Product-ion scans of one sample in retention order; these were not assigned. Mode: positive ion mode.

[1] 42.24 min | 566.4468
strong (>30%): 104.1057 566.4465
medium (5-30%): 184.0707

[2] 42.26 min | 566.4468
strong (>30%): 549.3558 548.2996 372.0336 506.3495 507.3804
medium (5-30%): 505.4248 557.5895 520.5341 510.2452 487.1660 550.1741 184.1511 508.3411 523.2756 454.3099 525.2792 371.0966 522.1953

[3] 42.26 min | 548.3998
strong (>30%): 376.3884 394.3986
medium (5-30%): 548.3983 530.3890 474.3634 155.0082

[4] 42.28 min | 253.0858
strong (>30%): 168.9814 108.9250 116.9664 229.9201 195.0330
medium (5-30%): 132.9610 126.9353 193.0002 150.9538 109.0991 95.0842 211.0278 239.9164 196.1667 235.2000 123.1155 150.9714
weak (<5%): 98.9831

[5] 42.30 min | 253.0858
strong (>30%): 194.9984 235.1527 211.0711
medium (5-30%): 192.9711 217.1654 207.1755 151.1302 169.0922 175.1018

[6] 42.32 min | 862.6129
strong (>30%): 844.5374 775.6537
medium (5-30%): 677.7544 803.5762 780.6666 673.2400 826.7333 602.4984 520.5653 718.5916 578.5884 845.4668 721.6265 505.3741 523.2454 740.6656 593.5766 778.3246

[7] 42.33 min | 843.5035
strong (>30%): 339.2843 407.2496 505.2247 385.2680 120.9644 459.2415
medium (5-30%): 184.0704 194.9998 361.2654
weak (<5%): 487.2126

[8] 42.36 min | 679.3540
strong (>30%): 184.0703
medium (5-30%): 185.0742 133.0840 186.0756 530.7672
weak (<5%): 104.1047 124.8665 322.7338 515.2607 158.0009 469.6690 99.0557 489.4370

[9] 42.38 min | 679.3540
strong (>30%): 662.5564 661.4762 660.5752 643.5618
medium (5-30%): 184.0380 185.0618 506.4495 561.4302 311.2104 471.9919 483.2612 267.0668 669.9491 623.6539 505.4855 239.0726 336.4131 245.0977

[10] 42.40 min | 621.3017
strong (>30%): 565.2350 509.2456
medium (5-30%): 433.1726 335.1771 271.2002 241.2426 279.1316
weak (<5%): 453.1551 215.0707

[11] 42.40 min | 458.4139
strong (>30%): 174.1463 458.4137 325.3056
medium (5-30%): 156.1360 440.4036

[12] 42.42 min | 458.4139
strong (>30%): 325.2955 174.0783
medium (5-30%): 440.4479 441.3206
weak (<5%): 156.1662

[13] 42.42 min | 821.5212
strong (>30%): 339.2844 184.0705 385.2682
medium (5-30%): 311.2317 734.4949 483.2402 638.4717 269.2247 593.9885 272.2270 195.9652 818.4904 238.1336 107.0890 144.0320 769.1959 529.3950 95.9450

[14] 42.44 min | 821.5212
strong (>30%): 803.4338 762.6014 385.3033 339.3184 483.3796 761.5471
medium (5-30%): 734.4525 763.5919 723.6583 719.6277 702.0482 184.1302 603.5074 704.7859 511.5206 637.5829 619.5573 460.3303

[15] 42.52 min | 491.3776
strong (>30%): 473.4326 431.4648 474.3910 483.0375
medium (5-30%): 433.3110 455.5483 358.1432 379.2514 415.4322 454.7995 414.8028 385.2164 391.2064 470.4540 456.3661 437.4140 359.3659 281.2109

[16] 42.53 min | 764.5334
strong (>30%): 623.5444 746.6073
medium (5-30%): 579.4120 184.0356 705.5366 747.5527 339.3165 720.3091 706.6508 721.5951 581.4746
weak (<5%): 341.2247 748.4985

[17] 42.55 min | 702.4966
strong (>30%): 184.0215
medium (5-30%): 484.2018 684.4841 685.5905 503.3192 524.3519
weak (<5%): 364.4160 306.1530

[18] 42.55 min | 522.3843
strong (>30%): 350.3730 368.3833
medium (5-30%): 522.3836 504.3731 448.3483
weak (<5%): 155.0081

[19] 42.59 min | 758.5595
strong (>30%): 740.5660 183.9847
medium (5-30%): 617.6315 503.1676 573.5050 281.0167 699.5696 429.1147

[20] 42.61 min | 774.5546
strong (>30%): 184.0127
medium (5-30%): 756.6796

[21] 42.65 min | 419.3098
strong (>30%): 275.0996 127.0854
medium (5-30%): 149.0204 293.1949 401.3610

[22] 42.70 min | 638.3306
strong (>30%): 582.2367 526.1749
medium (5-30%): 581.2325 525.1698 393.0811 311.2900 184.0698 394.0825
weak (<5%): 117.0896

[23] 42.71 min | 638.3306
strong (>30%): 582.2731 621.5428
medium (5-30%): 581.2016 620.4820

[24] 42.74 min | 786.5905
strong (>30%): 183.9645 768.6913 522.4788
medium (5-30%): 601.6576 727.5264 455.2287 730.4808 610.5398 448.2059 769.8762 475.2482 184.9650 699.5966 742.4547 777.4807 457.1848 497.9405
weak (<5%): 504.4062

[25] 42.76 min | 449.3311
strong (>30%): 431.3135 389.1974 432.4867 393.1045
medium (5-30%): 417.4691 349.3522 341.8555 197.1375 329.2243 440.7884 391.2113 307.1288 405.2148 413.3884 403.1278 318.0466 293.3343 343.3279

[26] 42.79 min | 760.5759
strong (>30%): 183.9976 742.5668 619.6005
medium (5-30%): 505.1121
weak (<5%): 601.5514 496.3145 743.6014 575.5638

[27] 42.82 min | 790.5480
strong (>30%): 605.6022
medium (5-30%): 463.2346 731.4299 435.2929 772.5898 461.1971 437.2485 649.7738 591.3720 773.4989 716.3558 184.0885 758.6195
weak (<5%): 747.5211 464.1280

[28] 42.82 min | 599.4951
strong (>30%): 95.0843 599.4937 109.0997 121.0994 123.1151 135.1149 93.0687 107.0840 133.0992
medium (5-30%): 263.2330 149.1302 119.0840 163.1457 137.1306 175.1456 161.1299 97.0999 105.0686

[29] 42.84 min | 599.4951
strong (>30%): 319.2787 263.2292 581.4253 163.1809
medium (5-30%): 339.3668 237.2277 337.2646 590.4928 525.5969 582.3875 245.2080 543.4100 235.2227 317.2349 345.1830 585.9478 273.2836 536.0964

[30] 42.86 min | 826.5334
strong (>30%): 808.6295 767.6281 641.6307
medium (5-30%): 544.5513 790.5405 739.6331 648.0207 741.6708 184.1360 627.8763 619.7015 620.5430 667.5822 692.8556 703.7910 608.3582 490.7542 199.1173

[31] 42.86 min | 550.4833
strong (>30%): 550.4828 378.3952 95.0843 109.0998 97.0999 135.1148 396.4055 123.1151 121.0995 376.3879
medium (5-30%): 377.3918 111.1154 137.1303 237.2174 149.1301 96.0876 532.3951 110.1030

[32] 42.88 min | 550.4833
strong (>30%): 532.4222
medium (5-30%): 533.4090 396.4709 237.2622 507.4223
weak (<5%): 394.4834

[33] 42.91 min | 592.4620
strong (>30%): 104.1057 592.4609
medium (5-30%): 184.0706

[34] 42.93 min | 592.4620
strong (>30%): 574.5823 531.3645 575.4902 583.9716 533.3966 184.1072
medium (5-30%): 532.4600 515.4606 573.7055 534.4661 168.0518 584.8264 554.1191 556.0087 550.3557 564.7565 409.4564 505.4426

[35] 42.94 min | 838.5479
strong (>30%): 820.6895 779.6370 620.4810 751.7244 735.5748 653.7596 795.2340 778.4990 564.4402
medium (5-30%): 651.9833 752.6736 803.0063 655.6863 600.5322 725.3926 796.4314 782.5000 654.7739

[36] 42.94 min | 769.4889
strong (>30%): 311.2535 431.2104 120.9644 339.2844 459.2413 313.2691 337.2687 184.0705 457.2258 433.2263
medium (5-30%): 194.9998 359.2494 361.2654 333.2349 185.0738
weak (<5%): 710.5049 413.1997

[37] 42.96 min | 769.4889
strong (>30%): 431.2094 459.2064 457.3016 433.1908
medium (5-30%): 751.6016 710.6309

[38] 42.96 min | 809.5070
strong (>30%): 184.0704
medium (5-30%): 626.5111 146.9792 185.0737 541.4072 665.4154

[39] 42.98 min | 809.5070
strong (>30%): 809.4963 750.5348
medium (5-30%): 626.5347 749.5731 711.6033 497.2131 791.6962 724.6217 790.7170 184.0344 610.4507 481.1919 491.2960 617.2833 677.2906 708.7554 539.2495 625.6273

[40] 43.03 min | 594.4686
strong (>30%): 577.2692 594.4729 576.2361 533.4664 534.5700
medium (5-30%): 585.7522 437.5315 550.4565 438.3173 578.1320 277.1817 535.5032 532.4854 558.5898 151.1193 400.0507 356.0786 586.3759

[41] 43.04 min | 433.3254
strong (>30%): 98.9828 149.0210
medium (5-30%): 208.9505 210.9469

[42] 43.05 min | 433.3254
strong (>30%): 289.1416 275.0364 320.8968 141.0577 127.0585 322.8787
medium (5-30%): 85.0693 293.1394 307.1841 99.1097 318.9808 210.9161 416.2322 208.8938 149.0384
weak (<5%): 321.9703 377.1461

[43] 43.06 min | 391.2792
strong (>30%): 279.1002 148.9521 113.0771
medium (5-30%): 260.9401 166.9618 373.3870

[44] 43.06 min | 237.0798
strong (>30%): 195.0332 116.9665
medium (5-30%): 134.9767 237.0796

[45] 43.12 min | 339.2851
strong (>30%): 339.2845
medium (5-30%): 95.0843 135.1148 121.0994 97.0999 109.0996 149.1302 111.1152 91.0530 107.0841 123.1152 265.2486 93.0686 247.2383 163.1457
weak (<5%): 97.0635 139.1096 125.0944

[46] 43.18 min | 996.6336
strong (>30%): 978.7690
medium (5-30%): 911.4113 492.5726 834.7358 909.5974 605.7521 854.5400 549.5701 912.4921
weak (<5%): 724.6523 977.8932 904.6385

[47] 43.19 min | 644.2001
strong (>30%): 595.1707 357.1751
medium (5-30%): 625.9370 373.1971 635.5439 609.3226 627.5707 223.1992 626.8771 356.0229 459.3358 354.9682 585.5164 579.3337 586.5209 447.1781 371.2286 273.9368

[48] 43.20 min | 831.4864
strong (>30%): 283.0150
medium (5-30%): 549.4799 184.0707

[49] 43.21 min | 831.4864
strong (>30%): 282.9908
medium (5-30%): 571.4730 549.6072 589.6151

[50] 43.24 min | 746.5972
strong (>30%): 183.9518
medium (5-30%): 364.3212 728.5657 605.5950 687.3877 383.2876 547.3811
weak (<5%): 729.5560

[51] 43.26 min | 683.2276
strong (>30%): 665.6308 563.6087 664.9631 666.4261 629.1605 624.6813 585.6844 502.5952 623.5886 644.9738 647.2261 627.0091 621.6626
medium (5-30%): 503.7271 353.3382 638.8784 625.5560 185.1449

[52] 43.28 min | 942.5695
strong (>30%): 857.6700 924.6752 822.6141 915.4843 923.8035 883.0253 906.9957 286.9868 881.9948 925.7006 807.3546 881.2587
medium (5-30%): 762.2317 754.3921 806.6570 884.3473 674.5369 682.7276

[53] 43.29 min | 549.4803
strong (>30%): 549.4791 95.0843 109.0997
medium (5-30%): 121.0994 97.0999 135.1149 237.2178 123.1151 377.3914 137.1305 239.2332 111.1152 395.4017 149.1300 219.2071 107.0841 531.3923 93.0685

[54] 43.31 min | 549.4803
strong (>30%): 549.4869 531.4173
medium (5-30%): 237.1586 395.4185 239.2331 475.4640 219.1919
weak (<5%): 265.2143 493.3868 530.5497 532.4681 293.2297 135.1122 211.2576 149.1088 121.0786

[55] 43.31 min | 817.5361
strong (>30%): 184.0702 599.3693
medium (5-30%): 194.9994 136.1103 198.9706 481.2227 479.2093 381.2062 219.1708 463.2162 180.1728 461.2010 185.0734 164.9042 124.1107 226.1835 487.1830 214.9188

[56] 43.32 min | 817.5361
strong (>30%): 817.5389
medium (5-30%): 599.4445 463.4123 461.2857 799.5479 645.6575
weak (<5%): 219.1962 785.5975 757.7299 772.8600 632.6355 487.1963 693.8876 634.1626 622.6827 719.5986 659.2823 629.6831

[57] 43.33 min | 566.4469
strong (>30%): 104.1056 566.4457
medium (5-30%): 184.0704
weak (<5%): 124.9980

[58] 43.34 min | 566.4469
strong (>30%): 548.4851 549.3804 347.2237 348.2244
medium (5-30%): 506.5403 508.3685 505.4837 510.2247 346.3279 524.2523 531.5693 518.8533 184.0896 372.1589 557.7512 509.5186 414.1542 520.6497

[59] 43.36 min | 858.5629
strong (>30%): 841.5945 184.0566 771.6031 840.9404 799.5461 673.6351 798.5353
medium (5-30%): 755.5079 739.4900 815.9402 753.5912 521.2484 552.3396 820.6929 776.7354 505.2296 477.1980 500.4424

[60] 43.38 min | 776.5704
strong (>30%): 184.0351 758.7013
medium (5-30%): 759.4962
weak (<5%): 678.4634 733.5145 184.9574 504.4804

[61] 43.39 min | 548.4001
strong (>30%): 376.3882 394.3983 548.3981 530.3888
medium (5-30%): 474.3633 155.0082

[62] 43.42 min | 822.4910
strong (>30%): 822.4910 586.3163
medium (5-30%): 368.1533 386.1631 604.3270 219.1711 766.4297 325.1478 164.0042
weak (<5%): 382.1682 601.3396 370.1689 282.1424 241.1530 245.1476 184.0705 765.4207 270.1789

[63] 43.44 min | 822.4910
strong (>30%): 586.3738 604.3429
medium (5-30%): 766.4785 368.1497 386.1530 382.2286 325.1409

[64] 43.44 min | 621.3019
strong (>30%): 621.3008 433.1476
medium (5-30%): 271.2016 509.1774 279.1104 335.1722 223.0483 453.1157 215.1396 377.0866
weak (<5%): 147.1147 159.0780 243.1705 213.1606 565.2418 244.9934 241.1911 397.0545

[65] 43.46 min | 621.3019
strong (>30%): 565.2341 509.2415
medium (5-30%): 433.0723 335.1437 271.1744 279.0364 241.1729

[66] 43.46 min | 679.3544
strong (>30%): 184.0704
medium (5-30%): 185.0741 133.0846
weak (<5%): 349.3499 526.9387 470.7635 186.0766 512.7205 674.9263 254.8779

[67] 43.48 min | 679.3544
strong (>30%): 662.5519 661.5798 184.0438
medium (5-30%): 659.7584 657.1208 619.2494 670.2769 594.3438 636.6839 354.1627 635.2208 581.6517 263.2210 603.5597 644.6215 352.0129 431.2589 469.3336

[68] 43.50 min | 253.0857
strong (>30%): 108.9250 116.9663 168.9813
medium (5-30%): 195.0331 132.9608 229.9198 95.0844 150.9537 109.0999 126.9353 123.1143 235.1780 138.9905 98.9833
weak (<5%): 192.9998 211.1431 147.1140

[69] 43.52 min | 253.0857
strong (>30%): 195.0236 235.2253 210.9482 59.0581
medium (5-30%): 193.0028 217.1928 207.1057 196.0899 168.8970 177.0430 175.0465
weak (<5%): 197.1187

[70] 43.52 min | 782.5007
strong (>30%): 219.1709 260.1606 184.0704 346.1709
medium (5-30%): 303.1659 599.4913 146.9795

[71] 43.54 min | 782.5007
strong (>30%): 564.3884 723.5463 346.1634
medium (5-30%): 260.1356 303.1574 782.5021 641.6436

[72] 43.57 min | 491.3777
strong (>30%): 473.3850 474.3169
medium (5-30%): 431.3587 417.1812 433.3048 482.3532 445.5038 446.3283 449.1378 447.2854 456.4384 455.2150 361.2157 406.8531 403.0628 358.1788 467.8768 435.2236

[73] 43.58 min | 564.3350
strong (>30%): 219.1711 260.1609
medium (5-30%): 346.1712

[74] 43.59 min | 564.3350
strong (>30%): 346.1554
medium (5-30%): 260.1477 219.1498 547.3935

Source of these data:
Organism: Homo sapiens
MS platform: LTQ Orbitrap Velos
This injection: material: cultured lung cells, lipid extract; method: lipidomics LC-MS/MS, positive mode, C18 column, LTQ Orbitrap Velos; treatment: pandemic H1N1 influenza virus (Cal04); strain: Calu-3; extract: MPLEx chloroform/methanol, organic phase (lipids); time: 36 h
Title: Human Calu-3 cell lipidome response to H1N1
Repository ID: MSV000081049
